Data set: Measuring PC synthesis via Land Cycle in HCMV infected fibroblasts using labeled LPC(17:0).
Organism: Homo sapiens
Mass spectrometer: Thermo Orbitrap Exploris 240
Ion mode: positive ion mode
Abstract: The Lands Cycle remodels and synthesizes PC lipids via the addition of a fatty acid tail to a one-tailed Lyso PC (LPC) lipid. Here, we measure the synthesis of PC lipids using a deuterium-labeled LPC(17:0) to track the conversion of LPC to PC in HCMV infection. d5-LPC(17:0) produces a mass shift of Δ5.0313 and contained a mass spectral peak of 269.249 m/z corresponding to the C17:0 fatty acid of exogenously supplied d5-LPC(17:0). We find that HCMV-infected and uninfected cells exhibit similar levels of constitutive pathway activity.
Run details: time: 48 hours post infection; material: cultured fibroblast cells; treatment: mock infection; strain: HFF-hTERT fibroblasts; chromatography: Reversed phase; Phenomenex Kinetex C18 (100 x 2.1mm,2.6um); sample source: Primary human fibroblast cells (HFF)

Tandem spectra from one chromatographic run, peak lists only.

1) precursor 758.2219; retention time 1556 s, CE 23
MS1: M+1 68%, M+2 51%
    m/z (Th)       height
-------------------------
    149.0450           94
    221.0849          111
    225.0432           82
    239.0954          164
    281.0505          240
    295.1028           80
    299.0617         1000
    341.0186           98
    355.0695          374
    359.0290          306
    415.0363          392
    429.0887          513
    503.1072          459
    758.2216           68

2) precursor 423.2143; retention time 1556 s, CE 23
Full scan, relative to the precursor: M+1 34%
    m/z (Th)       height
-------------------------
    121.1044           80
    187.1631           69
    354.0618           83
    423.2133         1000

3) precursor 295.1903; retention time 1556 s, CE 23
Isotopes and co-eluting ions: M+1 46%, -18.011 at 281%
    m/z (Th)       height
-------------------------
     53.1416          794
     53.8434         1000
     75.2124          824
     80.3204          782
     80.8456          816
     85.3237          894
     87.0823          855
     95.4873          772
    118.2364          780
    228.6492          876
    265.0150          956
    295.1887          933

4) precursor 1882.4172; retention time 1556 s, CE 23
    m/z (Th)       height
-------------------------
    153.7741          753
    194.3896          794
    207.6337          863
    235.6434          696
    260.0085          876
    283.3169          828
    467.1805          839
    561.8780          854
    636.1820          760
   1025.2203          951
   1110.9518          789
   1758.8611         1000

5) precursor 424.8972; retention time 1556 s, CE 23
    m/z (Th)       height
-------------------------
     72.0539          906
    220.2571          829
    282.2347          854
    337.9771         1000

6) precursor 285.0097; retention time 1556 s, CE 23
    m/z (Th)       height
-------------------------
     95.9864         1000
    217.1312          993
    234.1371          832
    241.9507          975

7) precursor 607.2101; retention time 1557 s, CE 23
    m/z (Th)       height
-------------------------
     68.0531          915
     86.9783          884
    106.9711          979
    333.7211         1000

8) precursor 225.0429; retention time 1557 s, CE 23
    m/z (Th)       height
-------------------------
     65.9277          179
    115.9415          216
    145.1485          216
    203.0856         1000
    214.9276          181
    222.1897          204
    225.0430          548

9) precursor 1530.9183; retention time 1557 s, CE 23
    m/z (Th)       height
-------------------------
    167.8656          739
    215.7346          819
    224.0393          781
    473.6749          811
    901.9312          826
    940.9917         1000
    952.9634          831
   1340.5255          963
   1349.7330          949
   1435.1578          894

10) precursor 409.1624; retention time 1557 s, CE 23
    m/z (Th)       height
-------------------------
     69.0108          366
     84.0722          344
    102.8857          280
    203.0409          333
    219.1903          374
    295.2896          350
    305.7826          363
    322.9794          362
    399.4002          339
    409.1613         1000

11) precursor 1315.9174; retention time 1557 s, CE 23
    m/z (Th)       height
-------------------------
    202.0887         1000
    228.9360          541
    423.0171          562
    795.8088          560
    910.5132          645

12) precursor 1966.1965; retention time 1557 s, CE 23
    m/z (Th)       height
-------------------------
    178.0725          202
    203.0849         1000
    227.6773          216
    475.7793          205
    550.4221          209
    804.8776          235
    860.7834          270
   1190.6357          253

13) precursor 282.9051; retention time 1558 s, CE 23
    m/z (Th)       height
-------------------------
    139.1019         1000
    167.0173          958
    186.1481          880

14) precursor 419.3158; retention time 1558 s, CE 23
    m/z (Th)       height
-------------------------
     79.9725          816
     87.0436          903
    115.9884         1000
    134.9829          833
    170.2165          833
    327.8049          920
    354.9486          841

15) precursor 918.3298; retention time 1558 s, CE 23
    m/z (Th)       height
-------------------------
    105.5293          837
    111.4634          904
    154.6966         1000
    448.0321          843

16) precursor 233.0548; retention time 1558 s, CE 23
    m/z (Th)       height
-------------------------
     88.9782          181
    174.1717          148
    189.9740          139
    203.8143          150
    233.0549         1000

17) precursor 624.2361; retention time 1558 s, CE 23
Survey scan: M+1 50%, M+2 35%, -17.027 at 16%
    m/z (Th)       height
-------------------------
    198.0533          999
    240.0672          872
    546.8716          838
    558.2897         1000

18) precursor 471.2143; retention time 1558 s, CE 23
    m/z (Th)       height
-------------------------
     58.9395          190
     84.1130          197
    170.1142          227
    255.8596          189
    323.1189          220
    471.2143         1000

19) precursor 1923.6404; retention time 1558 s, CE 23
    m/z (Th)       height
-------------------------
    152.1549          930
    162.4804          819
    162.9780          878
    167.1843          882
    228.9413         1000
    236.7959          879
    261.0179          865
    280.8502          826
    287.6987          859
    313.8841          897
    515.9125          924
   1807.3058          941

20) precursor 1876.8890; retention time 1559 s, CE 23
    m/z (Th)       height
-------------------------
    201.7858          847
    212.6996          799
    225.3222          805
    310.3572         1000
    313.6512          826
    383.5459          953
    431.7037          777
    469.8219          828
    517.3079          841
    623.2520          869
    760.2377          819
    771.5782          815
    863.2497          797
   1521.2314          834

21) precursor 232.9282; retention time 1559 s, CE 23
    m/z (Th)       height
-------------------------
     87.9562          919
    137.0184         1000

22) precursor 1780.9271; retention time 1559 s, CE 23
    m/z (Th)       height
-------------------------
    161.6248          884
    166.2439          920
    220.4413          952
    243.3932          894
    459.2614         1000
   1237.3005          941
   1471.5345          967

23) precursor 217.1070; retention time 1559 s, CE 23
    m/z (Th)       height
-------------------------
    155.0703          357
    177.0444          145
    217.1066         1000

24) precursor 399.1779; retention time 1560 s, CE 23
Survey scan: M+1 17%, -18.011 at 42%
    m/z (Th)       height
-------------------------
     64.9898           28
     76.0614           30
    101.8564           30
    120.9608           27
    199.9312           27
    399.1780         1000

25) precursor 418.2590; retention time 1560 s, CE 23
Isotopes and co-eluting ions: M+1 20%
    m/z (Th)       height
-------------------------
     51.2473          854
     57.2080          744
     63.4027          904
     65.8615          909
    111.9368          962
    124.7538          920
    151.7958          963
    274.5174          954
    359.2789         1000

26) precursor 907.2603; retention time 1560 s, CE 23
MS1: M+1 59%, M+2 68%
    m/z (Th)       height
-------------------------
     95.0757          904
    137.8515          700
    144.8351          716
    292.1441          779
    407.6703         1000
    449.8825          868
    454.8550          900
    542.3060          757
    711.1580          801

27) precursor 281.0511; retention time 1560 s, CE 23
    m/z (Th)       height
-------------------------
     80.0781          310
     88.9783          497
    172.1829          344
    281.0511         1000

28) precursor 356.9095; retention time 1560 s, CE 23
    m/z (Th)       height
-------------------------
    199.9234          656
    256.7341          591
    287.0066         1000

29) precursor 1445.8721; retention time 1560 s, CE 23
    m/z (Th)       height
-------------------------
    202.1807          847
   1091.8271         1000
   1195.5204          901
   1312.5112          877

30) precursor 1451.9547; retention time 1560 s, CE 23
    m/z (Th)       height
-------------------------
    182.0674          842
    419.7917          934
    530.8140          902
    946.2750          965
   1430.5042         1000

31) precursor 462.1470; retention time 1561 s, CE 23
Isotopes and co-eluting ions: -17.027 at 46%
    m/z (Th)       height
-------------------------
     56.5345          961
     64.8485          991
     73.6580          902
     80.2315          946
     84.3734          985
     88.2872          949
     92.9226         1000
     97.3395          945
    141.0504          859
    194.2511          864

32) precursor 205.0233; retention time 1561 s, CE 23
    m/z (Th)       height
-------------------------
     60.8982           93
     88.9783          131
    189.1463           93
    205.0232         1000

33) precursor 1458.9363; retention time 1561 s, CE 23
    m/z (Th)       height
-------------------------
    269.7548          693
    375.6870          690
    409.4970          720
    437.7714          925
    592.4852          825
    904.7042          893
   1286.7933          794
   1361.2864         1000

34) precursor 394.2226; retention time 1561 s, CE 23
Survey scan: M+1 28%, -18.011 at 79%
    m/z (Th)       height
-------------------------
     50.9009          901
     66.9278         1000
    120.9842          827
    218.0039          812
    260.9746          843

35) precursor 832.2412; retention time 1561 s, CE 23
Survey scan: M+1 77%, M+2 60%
    m/z (Th)       height
-------------------------
     88.9781           81
    120.9497           73
    221.0845          126
    239.0945          135
    281.0522          109
    295.1035           85
    299.0617          244
    334.8248           72
    355.0701         1000
    415.0378          155
    429.0885          125
    463.2885           72
    503.1073          123
    643.8022           78

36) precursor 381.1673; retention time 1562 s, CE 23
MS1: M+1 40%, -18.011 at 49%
    m/z (Th)       height
-------------------------
     51.2721           56
     58.1432           69
     78.6480           71
     84.9604           62
     90.4887           57
    101.3550           61
    210.5521           61
    241.3413           58
    241.4855           59
    381.1670         1000

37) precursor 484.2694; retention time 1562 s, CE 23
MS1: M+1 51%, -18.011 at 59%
    m/z (Th)       height
-------------------------
     89.9686          417
    107.8711          404
    113.0490          505
    220.9042          392
    317.3151          423
    330.1739          391
    344.9826          529
    437.6910          492
    484.2747         1000

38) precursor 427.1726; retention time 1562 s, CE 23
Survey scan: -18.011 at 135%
    m/z (Th)       height
-------------------------
     66.9048          182
     67.9401          193
     73.0511          191
     91.9430          198
    133.8854          201
    136.8235          205
    228.2725          195
    244.7577          189
    246.2860          212
    427.1713         1000

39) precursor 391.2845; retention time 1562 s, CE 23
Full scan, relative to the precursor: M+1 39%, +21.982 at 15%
    m/z (Th)       height
-------------------------
    136.1458          473
    202.0656         1000
    291.1594          578
    359.1106          575

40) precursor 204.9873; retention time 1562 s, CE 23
    m/z (Th)       height
-------------------------
     71.0945          101
     74.0130           93
     88.9780          108
    108.9383          100
    176.0533           98
    203.0854          513
    204.9866         1000

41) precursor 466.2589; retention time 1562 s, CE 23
    m/z (Th)       height
-------------------------
     54.5171          764
     75.8140          901
     76.3857          835
     78.2107          799
    108.2988         1000
    174.0698          813
    200.6313          863
    209.7188          833
    217.9443          989
    326.6175          998
    378.2009          861

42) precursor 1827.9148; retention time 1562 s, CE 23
    m/z (Th)       height
-------------------------
    236.6451         1000
    288.9184          787
    364.9132          844
    408.7102          913
    561.3910          807
    771.8187          916
    828.8490          886
   1020.2531          768
   1180.0089          973
   1798.4788          894

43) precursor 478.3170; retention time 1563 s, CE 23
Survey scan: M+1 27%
    m/z (Th)       height
-------------------------
     65.0415          804
     76.9651          832
    138.1218         1000
    152.1564          853
    239.2411          820
    284.7940          898
    443.1271          928

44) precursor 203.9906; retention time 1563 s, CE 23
    m/z (Th)       height
-------------------------
     87.9815          183
     94.0449          132
    203.9909         1000

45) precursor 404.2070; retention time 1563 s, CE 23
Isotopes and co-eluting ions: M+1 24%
    m/z (Th)       height
-------------------------
     74.8861          848
     97.8949          976
    117.1325          843
    253.1830          775
    255.8624          838
    301.7554          849
    395.9951         1000

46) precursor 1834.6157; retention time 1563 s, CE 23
    m/z (Th)       height
-------------------------
    184.1651          626
    240.7354          743
    278.2886          684
    291.3092          735
    466.0670          683
    523.1813          738
    620.8063          776
    648.8840          727
    689.0516          730
    732.5333         1000
   1088.8732          679
   1737.7318          789

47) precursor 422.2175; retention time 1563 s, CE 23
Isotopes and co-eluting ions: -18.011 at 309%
    m/z (Th)       height
-------------------------
     72.6770          539
     72.7091          584
    100.4502          545
    146.2460          666
    202.0656         1000
    217.4855          602
    305.5156          590
    370.9384          606
    381.7142          581

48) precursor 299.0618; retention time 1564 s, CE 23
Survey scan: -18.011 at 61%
    m/z (Th)       height
-------------------------
     51.0574          703
     56.9955          663
     68.0077          726
    268.1683          801
    299.0620         1000

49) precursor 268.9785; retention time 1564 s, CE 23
    m/z (Th)       height
-------------------------
     58.3780         1000
     60.6838          946
     67.3695          842
     80.3719          868
    103.6807          940
    105.8569          776
    135.7326          911
    156.5987          852
    191.2974          935
    231.5810          946
    241.0735          796

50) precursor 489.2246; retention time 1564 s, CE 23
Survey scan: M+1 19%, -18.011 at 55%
    m/z (Th)       height
-------------------------
     84.0363           67
     90.0945           72
    148.0491           71
    417.8476           66
    477.6540           67
    489.2256         1000

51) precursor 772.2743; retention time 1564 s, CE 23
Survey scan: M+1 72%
    m/z (Th)       height
-------------------------
     80.9479          898
    102.0054          806
    123.8682          809
    129.0104          807
    135.0782          777
    142.8793          794
    163.7987          902
    172.8780          746
    202.1225          914
    239.0952          971
    369.1229         1000
    705.1594          889

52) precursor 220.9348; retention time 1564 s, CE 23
    m/z (Th)       height
-------------------------
     90.9767         1000
     99.9929          190
    202.8548          226

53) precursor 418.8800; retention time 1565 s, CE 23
    m/z (Th)       height
-------------------------
     58.0186          834
    106.9917          741
    164.0319          939
    180.2320          907
    290.9431          846
    377.9765          888
    409.0461         1000

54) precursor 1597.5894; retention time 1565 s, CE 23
    m/z (Th)       height
-------------------------
    243.9254          822
    411.2998          926
    442.0977          826
    496.5331          864
    618.9288         1000

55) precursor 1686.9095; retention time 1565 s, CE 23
    m/z (Th)       height
-------------------------
    277.4507          795
    284.7383          837
    475.4919          893
    526.2122          896
    827.9098          885
    943.5395         1000
   1061.5908          824

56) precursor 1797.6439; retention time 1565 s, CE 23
    m/z (Th)       height
-------------------------
    170.3157          877
    229.8672          850
    340.9476          810
    349.6415          834
    620.2886          937
    794.3323         1000
   1012.3125          964
   1600.9430          945

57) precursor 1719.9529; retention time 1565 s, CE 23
    m/z (Th)       height
-------------------------
    178.2178          926
    186.6822          950
    387.4358          854
    396.1089          922
    542.6442          786
    580.4592          863
    714.7990          863
   1411.2650         1000

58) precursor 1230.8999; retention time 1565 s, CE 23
    m/z (Th)       height
-------------------------
    202.0886         1000
    214.0892          587
    229.2695          509
    315.2845          529
    378.0670          568
    391.1262          486
    439.7918          530
    578.9880          582
    602.3748          561
    613.1843          641
    631.3826          518

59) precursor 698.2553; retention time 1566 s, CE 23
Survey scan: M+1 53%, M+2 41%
    m/z (Th)       height
-------------------------
    221.0847          534
    239.0949          878
    295.1029         1000
    312.0949          445
    359.7342          365
    369.1237          858
    477.2088          381

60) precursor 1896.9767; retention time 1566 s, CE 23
    m/z (Th)       height
-------------------------
    152.2648          503
    166.1972          614
    193.8232          548
    195.2207          590
    202.0887         1000
    219.8380          486
    239.3656          555
    572.9205          549
    653.9810          524

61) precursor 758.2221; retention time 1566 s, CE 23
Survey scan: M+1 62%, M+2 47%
    m/z (Th)       height
-------------------------
    149.0451           72
    167.0556           94
    221.0850          105
    225.0438           99
    239.0955          212
    281.0509          324
    295.1040           82
    299.0619         1000
    341.0175           80
    355.0697          395
    359.0285          348
    415.0371          424
    429.0891          577
    503.1074          547

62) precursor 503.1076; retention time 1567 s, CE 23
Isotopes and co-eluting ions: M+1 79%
    m/z (Th)       height
-------------------------
    108.1270          174
    149.0446          178
    179.7980          167
    204.1567          182
    281.0508          177
    299.0612         1000
    415.0366          782
    417.1923          199
    472.4063          167

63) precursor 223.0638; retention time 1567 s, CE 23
    m/z (Th)       height
-------------------------
    100.9353          118
    106.1204          106
    109.9299          105
    223.0636         1000

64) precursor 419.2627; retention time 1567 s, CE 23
    m/z (Th)       height
-------------------------
     66.0544         1000
     73.1011          863
    137.0860          893
    251.0014          734
    392.0532          988
    417.0130          875

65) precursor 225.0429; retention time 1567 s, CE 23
    m/z (Th)       height
-------------------------
     54.0720          304
    225.0431         1000

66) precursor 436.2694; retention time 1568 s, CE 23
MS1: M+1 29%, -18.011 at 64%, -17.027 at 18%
    m/z (Th)       height
-------------------------
     54.9945          924
    101.1065          796
    112.8803          873
    120.9192          900
    148.9367         1000
    201.7992          849
    239.7574          794

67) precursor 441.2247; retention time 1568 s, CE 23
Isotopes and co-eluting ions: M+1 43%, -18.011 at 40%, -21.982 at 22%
    m/z (Th)       height
-------------------------
     79.0318           42
     85.8885           46
    233.0351           50
    412.1561           43
    441.2249         1000

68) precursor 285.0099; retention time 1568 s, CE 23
    m/z (Th)       height
-------------------------
     85.1079          732
     94.0216          820
    181.1842         1000

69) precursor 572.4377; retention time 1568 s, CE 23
    m/z (Th)       height
-------------------------
     60.7975          800
     66.5032          812
    103.6626          810
    108.5759          850
    117.7485          756
    120.4443          830
    140.2891         1000
    515.5690          839

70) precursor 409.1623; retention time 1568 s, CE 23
    m/z (Th)       height
-------------------------
     59.0192          318
    283.3458          323
    400.1209          359
    409.1621         1000

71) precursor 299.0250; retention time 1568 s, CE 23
    m/z (Th)       height
-------------------------
     63.9638         1000
     65.9854          865
    156.1350          906
    248.0482          900

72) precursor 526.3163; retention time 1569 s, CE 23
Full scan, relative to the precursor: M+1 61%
    m/z (Th)       height
-------------------------
     82.0518          760
     99.8633          865
    143.9147          908
    421.7042         1000

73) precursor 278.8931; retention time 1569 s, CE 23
    m/z (Th)       height
-------------------------
     54.0093          861
     79.0562          922
    102.0273          888
    106.0351         1000

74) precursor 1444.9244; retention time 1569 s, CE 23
    m/z (Th)       height
-------------------------
    165.0912          822
    249.2525         1000
    294.0355          792
    429.7284          846
    589.3455          898
    746.0583          871
   1066.9934          970

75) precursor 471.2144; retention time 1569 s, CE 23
    m/z (Th)       height
-------------------------
     51.0679          165
     53.9332          156
     88.9600          178
    166.0958          149
    228.9368          211
    233.7804          149
    262.8656          169
    389.9302          169
    471.2131         1000

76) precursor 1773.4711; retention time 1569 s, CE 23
    m/z (Th)       height
-------------------------
    185.9116          870
    220.2390          931
    235.6393          848
    245.1327          852
    388.4928          895
    393.8121         1000
    583.4719          962
    589.6272          939
    917.6824          963
   1057.8666          940
   1237.2843          926

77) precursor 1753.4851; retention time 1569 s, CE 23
    m/z (Th)       height
-------------------------
    216.1044         1000
    328.0198          663
    331.9802          783
    604.8451          713
    845.6247          730
   1416.0568          728

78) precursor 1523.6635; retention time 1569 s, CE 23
    m/z (Th)       height
-------------------------
    164.1350          867
    204.8817          873
    288.2236          763
    288.2442          863
    292.1347          834
    341.9748          797
    490.8033          782
    515.2042          796
    618.5791          798
    728.1812          914
    985.9963          848
   1427.2505          900
   1475.7698         1000

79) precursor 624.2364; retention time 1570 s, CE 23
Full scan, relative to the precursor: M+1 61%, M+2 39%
    m/z (Th)       height
-------------------------
     70.0123          592
    100.9835          562
    202.0656         1000
    216.2183          562
    226.7477          572
    578.2107          671

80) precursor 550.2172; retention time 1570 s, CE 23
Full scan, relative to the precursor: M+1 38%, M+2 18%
    m/z (Th)       height
-------------------------
     77.0735         1000
    110.0787          914
    279.7852          808
    476.5383          941
    545.0817          861

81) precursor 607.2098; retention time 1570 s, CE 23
    m/z (Th)       height
-------------------------
    114.9705          911
    179.1706          894
    194.0990          937
    351.1615          992
    543.7081         1000

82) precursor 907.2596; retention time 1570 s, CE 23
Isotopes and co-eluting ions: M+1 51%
    m/z (Th)       height
-------------------------
    163.7995          229
    197.0112          196
    200.8762          229
    203.0862         1000
    239.0945          212
    356.0698          239
    398.4326          203
    407.0064          199

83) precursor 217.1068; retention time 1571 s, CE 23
    m/z (Th)       height
-------------------------
     55.8999          236
    106.9300          210
    129.9619          235
    155.0704          505
    168.0705          211
    179.0358          217
    217.1062         1000

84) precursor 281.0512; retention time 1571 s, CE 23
    m/z (Th)       height
-------------------------
     50.0459          761
     54.0059          823
     83.0552          700
     88.9782          676
    115.1172          704
    115.9701          646
    122.9049          736
    203.1208          592
    228.9426          768
    281.0521         1000

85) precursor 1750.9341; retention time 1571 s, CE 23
    m/z (Th)       height
-------------------------
    158.8315          794
    169.9113          928
    175.5611          899
    311.5432          814
    315.5700          891
    315.6860          875
    318.1822          877
    341.9132          840
    417.8040          834
    514.8270          950
    575.2854         1000
    604.3997          896
    885.2866          915
   1175.1313          891

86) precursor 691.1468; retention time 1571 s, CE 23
    m/z (Th)       height
-------------------------
    105.8626         1000
    135.1562          873
    212.2671          930
    430.8372          844

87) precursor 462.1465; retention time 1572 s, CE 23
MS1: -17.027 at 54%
    m/z (Th)       height
-------------------------
     62.0565          888
     93.9642          886
    145.8859          855
    339.3760         1000
    385.4701          939

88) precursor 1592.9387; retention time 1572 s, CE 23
    m/z (Th)       height
-------------------------
    170.8169          588
    195.7828          639
    202.0656         1000
    290.2641          629
    531.3795          662
    648.7239          664
    671.7786          732
    730.8618          747
    736.9888          611
    783.6738          613
    829.5516          650
    847.8338          872
    978.4098          647
   1263.3394          801

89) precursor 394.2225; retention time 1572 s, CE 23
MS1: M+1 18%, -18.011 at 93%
    m/z (Th)       height
-------------------------
     99.0623          926
    112.0763         1000
    172.1288          945

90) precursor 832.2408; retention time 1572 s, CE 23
    m/z (Th)       height
-------------------------
     97.0710           75
    100.8689           61
    101.1202           69
    194.9468           67
    239.0956          126
    246.9352           66
    249.8616           68
    281.0509          149
    282.3486           68
    299.0614          244
    355.0698         1000
    415.0363          118

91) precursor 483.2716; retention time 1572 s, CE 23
    m/z (Th)       height
-------------------------
     57.9329          127
    272.3127          144
    278.7324          134
    290.0678          142
    317.1987          131
    359.1365          145
    430.0238          123
    483.2718         1000
